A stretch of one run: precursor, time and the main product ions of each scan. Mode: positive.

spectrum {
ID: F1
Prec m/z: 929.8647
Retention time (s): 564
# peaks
229.1959 (11)
405.3510 (17)
406.3563 (8)
423.3608 (81)
424.3640 (46)
425.3679 (13)
441.3719 (100)
442.3742 (36)
599.3936 (31)
600.3925 (13)
}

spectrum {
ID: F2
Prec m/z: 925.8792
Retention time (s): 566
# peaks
405.3497 (38)
406.3541 (12)
423.3613 (100)
424.3631 (34)
425.3683 (9)
441.3738 (15)
581.3826 (13)
582.3870 (8)
599.3913 (13)
797.4676 (20)
}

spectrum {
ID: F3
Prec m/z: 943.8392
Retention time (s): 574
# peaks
217.1950 (12)
221.1903 (11)
315.2684 (9)
405.3517 (12)
423.3603 (100)
424.3650 (31)
441.3707 (82)
442.3749 (32)
543.2451 (9)
599.3914 (16)
}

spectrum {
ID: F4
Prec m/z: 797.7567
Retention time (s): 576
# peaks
203.1792 (14)
217.1941 (11)
233.1902 (11)
247.2047 (10)
405.3502 (13)
423.3614 (88)
424.3635 (33)
441.3711 (100)
442.3737 (32)
599.3919 (20)
}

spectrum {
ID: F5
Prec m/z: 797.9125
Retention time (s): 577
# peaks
203.1798 (14)
217.1951 (10)
221.1903 (10)
233.1898 (10)
405.3501 (11)
423.3616 (96)
424.3648 (34)
441.3723 (100)
442.3745 (30)
599.3912 (12)
}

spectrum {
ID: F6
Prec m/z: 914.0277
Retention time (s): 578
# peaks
203.1797 (6)
217.1953 (7)
279.1063 (6)
405.3508 (10)
423.3619 (89)
424.3646 (29)
441.3724 (100)
442.3754 (37)
599.3935 (17)
600.3952 (6)
}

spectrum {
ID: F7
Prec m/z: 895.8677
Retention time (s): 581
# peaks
229.1940 (11)
405.3498 (25)
406.3565 (15)
423.3608 (100)
424.3643 (30)
441.3699 (14)
581.3823 (12)
599.3926 (12)
635.4128 (12)
767.4526 (11)
}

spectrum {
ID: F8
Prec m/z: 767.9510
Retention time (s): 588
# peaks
203.1793 (13)
221.1895 (13)
247.2057 (13)
383.3304 (10)
405.3507 (11)
423.3611 (100)
424.3641 (43)
441.3717 (93)
442.3754 (36)
599.3926 (18)
}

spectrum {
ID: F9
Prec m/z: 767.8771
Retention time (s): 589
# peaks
203.1794 (21)
217.1936 (10)
233.1892 (13)
383.3290 (10)
405.3512 (13)
423.3616 (94)
424.3650 (30)
441.3714 (100)
442.3752 (36)
599.3930 (18)
}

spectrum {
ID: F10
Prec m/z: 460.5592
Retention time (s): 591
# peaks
250.2534 (6)
262.2521 (14)
263.2555 (6)
280.2629 (100)
281.2656 (21)
282.2716 (4)
292.2592 (3)
412.3008 (3)
442.3146 (9)
}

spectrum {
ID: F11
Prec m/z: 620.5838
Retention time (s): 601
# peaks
250.1258 (100)
251.1303 (16)
278.1210 (30)
372.1990 (21)
396.1972 (20)
460.2167 (14)
566.2944 (19)
584.3022 (31)
602.3134 (59)
603.3193 (21)
}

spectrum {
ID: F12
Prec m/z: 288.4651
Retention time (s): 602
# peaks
226.2528 (20)
244.2608 (30)
270.2789 (100)
271.2808 (20)
}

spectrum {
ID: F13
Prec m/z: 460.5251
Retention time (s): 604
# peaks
245.2238 (4)
250.2533 (9)
262.2523 (20)
263.2577 (4)
280.2632 (100)
281.2658 (25)
292.2622 (5)
322.2727 (4)
424.3044 (3)
442.3191 (4)
}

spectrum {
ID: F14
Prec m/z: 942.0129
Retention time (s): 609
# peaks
219.1736 (7)
245.1897 (7)
305.0857 (5)
381.3138 (8)
421.3450 (47)
422.3481 (16)
439.3563 (100)
440.3596 (37)
441.3623 (7)
597.3755 (8)
}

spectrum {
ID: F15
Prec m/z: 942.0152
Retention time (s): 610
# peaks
219.1744 (5)
245.1896 (6)
381.3137 (8)
403.3329 (5)
421.3459 (39)
422.3484 (13)
439.3562 (100)
440.3596 (37)
441.3637 (5)
597.3773 (10)
}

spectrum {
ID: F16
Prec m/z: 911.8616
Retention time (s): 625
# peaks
219.1756 (9)
245.1895 (15)
409.3452 (8)
421.3448 (51)
422.3496 (21)
423.3556 (7)
439.3563 (100)
440.3586 (48)
441.3651 (8)
597.3768 (9)
}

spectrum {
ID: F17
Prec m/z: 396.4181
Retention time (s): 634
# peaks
236.1107 (100)
237.1135 (17)
238.1073 (5)
250.1259 (19)
251.1300 (2)
265.1365 (9)
266.1381 (2)
293.1320 (4)
}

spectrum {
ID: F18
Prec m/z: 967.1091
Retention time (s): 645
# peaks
360.2164 (4)
420.2882 (3)
438.2996 (14)
439.3012 (5)
456.3105 (61)
457.3138 (18)
458.3161 (4)
474.3216 (100)
475.3243 (33)
476.3266 (6)
}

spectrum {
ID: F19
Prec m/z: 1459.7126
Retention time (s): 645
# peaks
438.2942 (4)
439.2841 (3)
456.3093 (17)
457.3116 (8)
474.3209 (100)
475.3251 (33)
476.3263 (9)
965.6097 (4)
}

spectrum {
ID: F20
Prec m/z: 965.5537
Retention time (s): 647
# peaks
360.2164 (4)
378.2264 (3)
438.3000 (12)
439.3017 (4)
456.3105 (57)
457.3138 (18)
458.3170 (3)
474.3215 (100)
475.3239 (34)
476.3260 (5)
}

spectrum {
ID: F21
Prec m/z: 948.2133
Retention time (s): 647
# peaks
332.2229 (4)
368.2954 (4)
378.2271 (4)
421.2719 (3)
438.2973 (11)
456.3103 (60)
457.3119 (21)
474.3208 (100)
475.3241 (35)
476.3263 (10)
}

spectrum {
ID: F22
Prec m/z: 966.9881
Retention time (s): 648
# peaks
360.2165 (3)
368.2950 (3)
438.2997 (11)
439.2996 (4)
456.3104 (52)
457.3134 (16)
458.3146 (3)
474.3215 (100)
475.3241 (29)
476.3261 (6)
}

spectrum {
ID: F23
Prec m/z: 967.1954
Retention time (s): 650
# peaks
360.2154 (4)
378.2278 (4)
438.2990 (12)
456.3102 (51)
457.3134 (14)
458.3162 (4)
474.3208 (100)
475.3238 (35)
476.3264 (8)
488.3360 (4)
}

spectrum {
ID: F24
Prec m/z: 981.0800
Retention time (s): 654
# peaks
146.0822 (7)
336.2155 (3)
364.2463 (3)
392.2404 (6)
470.3253 (15)
471.3308 (6)
472.3347 (3)
488.3358 (100)
489.3386 (39)
490.3416 (7)
}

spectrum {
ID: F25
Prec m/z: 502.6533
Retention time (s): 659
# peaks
160.0972 (100)
161.0997 (9)
202.1084 (21)
270.1691 (13)
336.2157 (9)
378.2635 (54)
379.2667 (18)
406.2577 (40)
407.2631 (12)
484.3421 (23)
}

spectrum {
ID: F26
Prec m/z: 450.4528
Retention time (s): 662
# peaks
216.0637 (3)
278.2480 (15)
279.2502 (5)
309.2420 (100)
310.2457 (22)
}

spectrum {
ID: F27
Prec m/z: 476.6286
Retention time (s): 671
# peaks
159.1173 (11)
224.1292 (16)
304.1901 (10)
370.3095 (34)
371.3129 (10)
396.3268 (14)
440.3143 (46)
441.3185 (19)
458.3257 (100)
459.3281 (36)
}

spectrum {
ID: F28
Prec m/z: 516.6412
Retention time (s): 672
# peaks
159.1170 (49)
163.1118 (58)
185.0966 (53)
187.1489 (81)
197.1321 (88)
207.1026 (62)
215.1441 (91)
233.1532 (93)
235.0965 (100)
343.1894 (92)
}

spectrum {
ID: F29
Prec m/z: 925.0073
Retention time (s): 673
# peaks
233.1880 (6)
304.1904 (9)
440.3139 (12)
441.2989 (10)
458.3253 (84)
459.3292 (20)
476.3358 (100)
477.3394 (39)
478.3415 (7)
516.3677 (8)
}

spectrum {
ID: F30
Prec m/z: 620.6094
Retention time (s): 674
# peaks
250.1258 (100)
251.1290 (21)
278.1215 (26)
372.1975 (34)
516.3677 (24)
566.2905 (34)
584.3043 (54)
585.3079 (22)
602.3139 (70)
603.3175 (24)
}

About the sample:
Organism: Sorangium cellulosum
Instrument: maXis 4G
This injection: strain: So ceGT47; extract: culture extract; medium: A medium; method: auto-MS2
Dataset: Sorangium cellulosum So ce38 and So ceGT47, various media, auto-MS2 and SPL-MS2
